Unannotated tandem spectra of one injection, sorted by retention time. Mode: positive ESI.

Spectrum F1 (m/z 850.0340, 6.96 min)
810.020 (17)
808.991 (16)
808.005 (100)
503.915 (16)
409.292 (14)
390.903 (14)
390.202 (15)
307.111 (23)
266.136 (16)
259.934 (13)
258.165 (12)
250.920 (12)
245.940 (15)
214.118 (11)

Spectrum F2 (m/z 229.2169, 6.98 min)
229.220 (100)
211.167 (8)
181.087 (21)
159.082 (11)
111.083 (10)
103.079 (15)
103.049 (15)

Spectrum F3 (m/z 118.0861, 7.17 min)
118.087 (100)
98.562 (5)

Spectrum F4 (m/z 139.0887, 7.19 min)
121.069 (82)
80.948 (100)

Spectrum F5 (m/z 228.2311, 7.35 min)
211.081 (100)
191.179 (47)
181.104 (77)
125.073 (58)

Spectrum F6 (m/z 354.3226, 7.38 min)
354.319 (84)
333.309 (13)
332.316 (16)
331.303 (100)
314.286 (14)
313.299 (27)
272.103 (18)
233.203 (13)
222.012 (18)
191.078 (17)
164.928 (16)

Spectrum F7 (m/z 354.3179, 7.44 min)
354.318 (100)
332.820 (8)
332.307 (34)
331.298 (37)
313.305 (19)
270.029 (20)
160.954 (23)
135.079 (40)
118.055 (19)
117.072 (17)

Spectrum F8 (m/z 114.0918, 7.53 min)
114.445 (5)
114.252 (17)
114.094 (100)
112.863 (12)

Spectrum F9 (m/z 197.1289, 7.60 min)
197.131 (100)
169.136 (17)
153.144 (12)
123.092 (7)
98.055 (12)

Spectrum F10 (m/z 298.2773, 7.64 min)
276.258 (6)
275.267 (9)
266.969 (7)
258.243 (14)
257.249 (100)
240.234 (8)
239.235 (22)
239.203 (7)
201.191 (6)
193.103 (7)
181.165 (7)
109.100 (10)
103.060 (7)
97.098 (8)

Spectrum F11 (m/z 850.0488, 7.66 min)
850.039 (49)
808.984 (19)
807.998 (100)
807.922 (30)
807.780 (13)
551.483 (15)
461.008 (18)
452.910 (14)
389.928 (13)
331.214 (10)
316.118 (12)
299.918 (15)
281.068 (11)
254.950 (13)

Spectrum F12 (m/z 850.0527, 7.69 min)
850.055 (31)
808.979 (26)
807.998 (100)
774.307 (8)
583.983 (9)
563.951 (10)
521.714 (11)
432.925 (12)
411.930 (9)
304.924 (8)
250.051 (10)
242.983 (8)
241.189 (9)
126.904 (8)

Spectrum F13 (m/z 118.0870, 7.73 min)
118.257 (4)
118.085 (100)
118.065 (13)

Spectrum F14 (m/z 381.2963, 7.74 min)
225.079 (100)
196.131 (39)

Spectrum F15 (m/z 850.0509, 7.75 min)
850.057 (25)
810.019 (9)
809.024 (15)
808.002 (100)
583.936 (8)
551.506 (16)
449.968 (9)
391.934 (8)
359.941 (10)
341.206 (10)
339.931 (9)
319.936 (16)
236.986 (13)
227.927 (9)

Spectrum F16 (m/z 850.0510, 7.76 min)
850.053 (29)
848.153 (13)
808.011 (100)
791.832 (13)
778.369 (14)
675.979 (17)
658.302 (14)
563.961 (13)
470.944 (13)
431.964 (14)
431.010 (11)
401.055 (13)
323.262 (12)
319.932 (12)

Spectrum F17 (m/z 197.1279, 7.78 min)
197.131 (100)
181.104 (5)
181.081 (3)
169.135 (8)
123.048 (4)
91.054 (14)

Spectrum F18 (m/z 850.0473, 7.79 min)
850.050 (36)
808.002 (100)
677.910 (19)
675.951 (21)
666.276 (23)
605.872 (18)
593.529 (20)
563.969 (40)
434.957 (18)
434.851 (19)
431.943 (23)
348.965 (18)
319.921 (25)
299.921 (20)

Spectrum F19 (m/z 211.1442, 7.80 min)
211.147 (100)
183.147 (14)
96.920 (9)

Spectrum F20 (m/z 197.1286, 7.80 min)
197.131 (100)
169.124 (4)
108.143 (4)
91.055 (19)

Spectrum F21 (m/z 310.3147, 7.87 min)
276.290 (49)
275.283 (81)
271.285 (96)
270.265 (42)
268.240 (68)
240.133 (66)
198.186 (100)
184.173 (62)
170.967 (61)
170.147 (77)
139.114 (68)
123.114 (65)

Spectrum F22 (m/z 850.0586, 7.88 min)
850.054 (58)
809.009 (32)
807.996 (100)
807.875 (25)
675.964 (11)
563.965 (13)
490.996 (12)
475.231 (11)
411.903 (12)
274.971 (13)
266.933 (26)
252.916 (15)
232.918 (15)
111.117 (11)

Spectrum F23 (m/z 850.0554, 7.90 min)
850.059 (32)
809.031 (17)
809.001 (16)
807.998 (100)
675.989 (25)
552.013 (12)
494.745 (13)
412.919 (13)
359.890 (11)
310.917 (13)
245.930 (14)
242.860 (11)
188.102 (13)
147.115 (14)

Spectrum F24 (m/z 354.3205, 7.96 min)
354.316 (100)
349.311 (22)
338.332 (18)
335.305 (12)
332.316 (16)
331.774 (8)
331.307 (70)
315.321 (9)
299.726 (18)
296.295 (13)
216.926 (15)
147.048 (12)
142.939 (21)
131.087 (14)

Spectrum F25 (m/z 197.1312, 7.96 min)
197.130 (100)
180.108 (11)
175.952 (8)
170.134 (9)
169.131 (13)
136.068 (6)

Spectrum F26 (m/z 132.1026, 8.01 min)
132.100 (100)
86.089 (11)

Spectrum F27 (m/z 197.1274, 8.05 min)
197.129 (100)
91.054 (7)

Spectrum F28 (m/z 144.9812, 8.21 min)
121.970 (100)
121.944 (16)
103.951 (33)
99.046 (24)

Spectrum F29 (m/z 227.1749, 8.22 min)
227.173 (100)
181.094 (22)
159.097 (24)
105.325 (5)

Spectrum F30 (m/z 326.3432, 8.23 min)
326.346 (100)
324.317 (37)
303.295 (27)
303.248 (23)
286.286 (24)
285.253 (24)
284.826 (17)
268.266 (39)
267.263 (14)
266.183 (11)
244.064 (7)
239.113 (27)
151.149 (20)
101.062 (12)

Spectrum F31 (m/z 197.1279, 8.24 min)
197.131 (100)
169.124 (10)
124.104 (5)
99.058 (5)
98.061 (15)

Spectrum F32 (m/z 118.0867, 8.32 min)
118.085 (100)
90.077 (16)

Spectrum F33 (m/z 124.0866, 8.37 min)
124.085 (100)
124.062 (15)
124.031 (7)

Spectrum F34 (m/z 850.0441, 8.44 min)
850.052 (61)
809.004 (13)
808.003 (100)
686.353 (9)
655.986 (13)
653.127 (9)
608.518 (10)
583.968 (12)
493.959 (12)
451.957 (9)
429.987 (9)
369.794 (12)
250.911 (10)
250.255 (10)

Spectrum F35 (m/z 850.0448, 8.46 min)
850.038 (41)
808.999 (28)
808.933 (15)
808.001 (100)
718.936 (10)
565.964 (10)
563.958 (13)
543.953 (12)
413.189 (12)
359.946 (10)
348.986 (13)
343.980 (10)
309.964 (13)
288.989 (9)

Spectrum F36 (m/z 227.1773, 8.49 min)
227.177 (100)
211.146 (20)
164.917 (26)
116.076 (22)

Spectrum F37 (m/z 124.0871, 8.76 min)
124.087 (100)
116.978 (6)

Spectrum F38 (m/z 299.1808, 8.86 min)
299.180 (100)
257.221 (6)
256.229 (17)
254.058 (30)
253.179 (12)
243.233 (18)
239.125 (23)
175.052 (20)
124.128 (27)

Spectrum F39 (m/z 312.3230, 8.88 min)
203.144 (100)

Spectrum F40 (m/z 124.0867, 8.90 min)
124.084 (100)
116.972 (5)

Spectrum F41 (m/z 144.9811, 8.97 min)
144.980 (100)
131.959 (14)
121.966 (66)
103.947 (15)

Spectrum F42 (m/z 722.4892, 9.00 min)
685.433 (14)
665.451 (13)
664.454 (76)
663.449 (100)
608.392 (21)
607.391 (41)
552.333 (17)
551.326 (51)
496.267 (31)
495.265 (73)
440.206 (14)
439.205 (40)
383.138 (21)
327.079 (22)

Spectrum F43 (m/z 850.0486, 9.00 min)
809.980 (14)
809.028 (14)
808.988 (14)
808.951 (14)
807.997 (100)
686.424 (17)
685.418 (11)
676.957 (12)
675.978 (26)
655.935 (12)
636.980 (11)
411.928 (10)
299.930 (10)
225.926 (10)

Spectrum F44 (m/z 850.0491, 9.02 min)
809.019 (18)
808.978 (10)
808.001 (100)
807.887 (7)
686.427 (10)
685.434 (10)
676.974 (8)
675.952 (9)
551.287 (8)
359.944 (8)
301.120 (7)
297.953 (8)
190.115 (10)
183.094 (8)

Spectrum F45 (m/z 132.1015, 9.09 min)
132.098 (63)
121.974 (15)
86.096 (100)

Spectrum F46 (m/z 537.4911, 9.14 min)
537.489 (100)
500.469 (5)
459.467 (6)
369.337 (6)
305.164 (6)
284.298 (7)
284.263 (10)
282.282 (11)
252.237 (6)
251.134 (5)
198.080 (8)
167.178 (11)
95.083 (9)
87.047 (10)

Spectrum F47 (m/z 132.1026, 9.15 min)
132.103 (100)
86.094 (16)

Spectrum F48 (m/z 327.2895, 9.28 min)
327.293 (100)
285.916 (11)
261.866 (13)
155.044 (10)
96.089 (17)

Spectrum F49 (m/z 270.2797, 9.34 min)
270.283 (100)
230.084 (8)
214.143 (11)
212.102 (8)
211.139 (14)
159.118 (9)
155.113 (10)

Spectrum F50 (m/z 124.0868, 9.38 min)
124.174 (1)
124.088 (100)
124.046 (10)
123.091 (15)

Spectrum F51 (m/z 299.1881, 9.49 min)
299.187 (100)
239.080 (12)
111.049 (13)

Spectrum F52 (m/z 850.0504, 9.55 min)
850.051 (56)
809.010 (18)
807.996 (100)
676.998 (18)
675.977 (23)
563.953 (14)
544.964 (14)
543.963 (27)
452.967 (16)
445.135 (14)
371.107 (26)
355.080 (13)
299.929 (13)
297.083 (21)

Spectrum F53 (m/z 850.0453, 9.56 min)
850.043 (52)
809.014 (32)
808.958 (8)
808.002 (100)
695.982 (9)
675.987 (23)
543.967 (10)
440.018 (8)
287.024 (11)
248.907 (9)
236.953 (10)
229.927 (12)
191.090 (9)
164.998 (8)

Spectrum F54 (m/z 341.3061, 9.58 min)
341.308 (100)
286.288 (2)
231.970 (7)
225.111 (11)
123.112 (9)
112.088 (16)

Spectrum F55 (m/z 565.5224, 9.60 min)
565.525 (100)
546.544 (10)
528.469 (11)
328.348 (10)
310.323 (19)
310.296 (13)
310.271 (11)
293.182 (11)
286.250 (11)
283.283 (11)
271.327 (9)
265.244 (11)
95.088 (17)
95.070 (14)

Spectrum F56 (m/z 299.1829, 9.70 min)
299.186 (100)
297.249 (7)
283.269 (13)
168.121 (16)
155.197 (5)

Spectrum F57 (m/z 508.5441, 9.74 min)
508.543 (100)
506.278 (5)
464.007 (4)
378.165 (4)
349.032 (6)
332.827 (6)
311.168 (5)
282.287 (11)
265.146 (4)
256.264 (8)
254.249 (5)
253.266 (5)
179.143 (4)
95.075 (6)

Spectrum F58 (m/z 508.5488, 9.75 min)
508.545 (100)
505.162 (5)
447.400 (5)
284.296 (10)
284.258 (9)
282.270 (11)
277.290 (5)
267.199 (5)
258.255 (4)
256.264 (4)
256.215 (5)
254.244 (4)
238.177 (4)
184.217 (4)

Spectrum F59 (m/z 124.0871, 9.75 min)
124.085 (100)
115.963 (7)

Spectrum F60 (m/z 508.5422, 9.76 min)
508.545 (100)
506.538 (4)
368.379 (3)
285.298 (4)
284.281 (3)
282.273 (8)
277.898 (4)
271.265 (3)
270.303 (4)
266.192 (3)
265.197 (3)
254.245 (8)
238.245 (3)
125.137 (3)

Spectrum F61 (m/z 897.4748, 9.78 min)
786.326 (16)
785.376 (28)
785.342 (20)
731.420 (14)
729.293 (64)
711.288 (16)
675.361 (20)
620.310 (21)
619.289 (100)
564.239 (70)
563.228 (96)
563.138 (18)
415.169 (20)
163.116 (43)

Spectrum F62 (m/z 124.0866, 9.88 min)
124.087 (100)
124.041 (4)
123.088 (13)

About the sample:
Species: Staphylococcus epidermidis
Mass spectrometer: maXis
Medium: Tryptic Soy Broth
Setting: healthy human skin isolate
Extract: methanol
Material: bacterial culture supernatant extract
Title: Staphylococcus healthy skin isolates
